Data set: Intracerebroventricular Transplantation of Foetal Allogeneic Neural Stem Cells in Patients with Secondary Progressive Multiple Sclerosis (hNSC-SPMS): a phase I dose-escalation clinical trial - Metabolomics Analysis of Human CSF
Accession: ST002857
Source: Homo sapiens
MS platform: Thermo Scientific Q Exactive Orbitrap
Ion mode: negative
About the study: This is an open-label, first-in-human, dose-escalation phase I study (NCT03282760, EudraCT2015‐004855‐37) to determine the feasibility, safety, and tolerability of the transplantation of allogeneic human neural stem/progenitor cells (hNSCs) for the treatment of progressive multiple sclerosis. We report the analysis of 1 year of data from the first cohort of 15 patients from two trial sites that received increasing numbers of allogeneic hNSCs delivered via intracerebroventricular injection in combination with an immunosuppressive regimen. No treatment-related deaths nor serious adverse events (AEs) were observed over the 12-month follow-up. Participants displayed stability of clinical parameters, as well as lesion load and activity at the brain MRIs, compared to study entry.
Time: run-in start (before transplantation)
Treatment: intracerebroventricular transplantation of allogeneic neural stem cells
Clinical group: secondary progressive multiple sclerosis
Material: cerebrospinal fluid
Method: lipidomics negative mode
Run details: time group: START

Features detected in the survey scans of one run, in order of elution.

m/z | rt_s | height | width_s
376.988 | 283 | 4.9e4 | 4
329.022 | 283 | 4.8e4 | 3
157.035 | 283 | 4.1e4 | 5
379.004 | 283 | 4.0e4 | 3
441.018 | 283 | 4.0e4 | 3
377.986 | 283 | 3.2e4 | 4
378.984 | 283 | 2.5e4 | 4
222.977 | 283 | 2.4e4 | 4
394.982 | 283 | 2.3e4 | 2
501.027 | 283 | 2.0e4 | 3
192.994 | 283 | 1.9e4 | 44
456.996 | 283 | 1.7e4 | 2
247.014 | 283 | 1.6e4 | 29
394.961 | 283 | 1.4e4 | 4
171.014 | 283 | 1.4e4 | 27
476.985 | 283 | 1.3e4 | 2
261.146 | 283 | 1.2e4 | 16
274.962 | 283 | 1.1e4 | 3
416.976 | 283 | 9.1e3 | 2
199.046 | 283 | 7.6e3 | 5
237.992 | 283 | 4.6e4 | 4
318.994 | 283 | 3.9e4 | 4
392.966 | 283 | 3.2e4 | 4
425.041 | 283 | 2.6e4 | 3
284.991 | 283 | 2.5e4 | 3
258.984 | 283 | 2.5e4 | 3
393.963 | 283 | 1.8e4 | 28
286.001 | 283 | 1.7e4 | 14
341.110 | 283 | 1.6e4 | 4
205.997 | 283 | 1.6e4 | 27
523.022 | 283 | 1.3e4 | 2
260.982 | 283 | 1.0e4 | 2
365.032 | 283 | 7.3e4 | 3
238.990 | 283 | 5.3e4 | 4
400.999 | 283 | 5.2e4 | 3
269.014 | 283 | 4.2e4 | 3
303.023 | 283 | 3.2e4 | 2
194.981 | 283 | 2.7e4 | 3
254.949 | 283 | 2.4e4 | 3
351.017 | 283 | 2.0e4 | 2
243.953 | 283 | 1.8e4 | 16
229.930 | 283 | 1.7e4 | 3
279.076 | 283 | 1.6e4 | 3
386.984 | 283 | 1.4e4 | 2
352.933 | 283 | 1.4e4 | 2
237.950 | 283 | 1.4e4 | 29
366.995 | 283 | 1.1e4 | 2
305.024 | 284 | 8.4e4 | 33
316.979 | 284 | 4.8e4 | 3
381.011 | 284 | 4.6e4 | 3
325.017 | 284 | 3.9e4 | 2
238.969 | 284 | 3.9e4 | 4
238.892 | 284 | 3.7e4 | 4
447.036 | 284 | 3.5e4 | 3
178.950 | 284 | 3.3e4 | 3
271.941 | 284 | 2.8e4 | 3
317.977 | 284 | 2.7e4 | 4
407.020 | 284 | 2.7e4 | 3
161.010 | 284 | 2.6e4 | 3
463.013 | 284 | 2.5e4 | 3
174.954 | 284 | 2.3e4 | 6
260.874 | 284 | 2.0e4 | 3
172.957 | 284 | 1.9e4 | 3
243.014 | 284 | 1.8e4 | 3
318.975 | 284 | 1.7e4 | 3
480.986 | 284 | 1.7e4 | 3
190.986 | 284 | 1.5e4 | 15
291.008 | 284 | 1.5e4 | 3
137.027 | 284 | 1.5e4 | 79
127.000 | 284 | 1.4e4 | 3
215.005 | 284 | 1.4e4 | 3
399.980 | 284 | 1.3e4 | 3
196.994 | 284 | 1.2e4 | 3
362.982 | 284 | 1.2e4 | 3
168.002 | 284 | 1.2e4 | 4
458.992 | 284 | 1.1e4 | 2
240.969 | 284 | 1.1e4 | 27
474.969 | 284 | 1.1e4 | 2
220.960 | 284 | 1.0e4 | 3
373.011 | 284 | 1.0e4 | 2
156.990 | 284 | 9.1e3 | 11
171.027 | 284 | 8.9e3 | 3
175.962 | 284 | 8.5e3 | 3
141.052 | 284 | 5.3e4 | 11
398.983 | 284 | 3.2e4 | 3
345.016 | 284 | 1.7e4 | 11
305.060 | 284 | 1.1e4 | 7
222.936 | 284 | 9.4e3 | 3
174.933 | 284 | 8.9e3 | 9
156.980 | 285 | 1.8e4 | 14
259.122 | 285 | 1.4e4 | 4
543.120 | 285 | 1.3e4 | 9
272.151 | 285 | 9.9e3 | 9
241.120 | 285 | 9.8e3 | 10
286.203 | 285 | 7.9e3 | 4
184.134 | 285 | 7.8e3 | 2
266.152 | 285 | 7.3e3 | 4
232.156 | 285 | 7.0e3 | 6
187.108 | 285 | 6.8e3 | 8
210.066 | 285 | 6.7e3 | 5
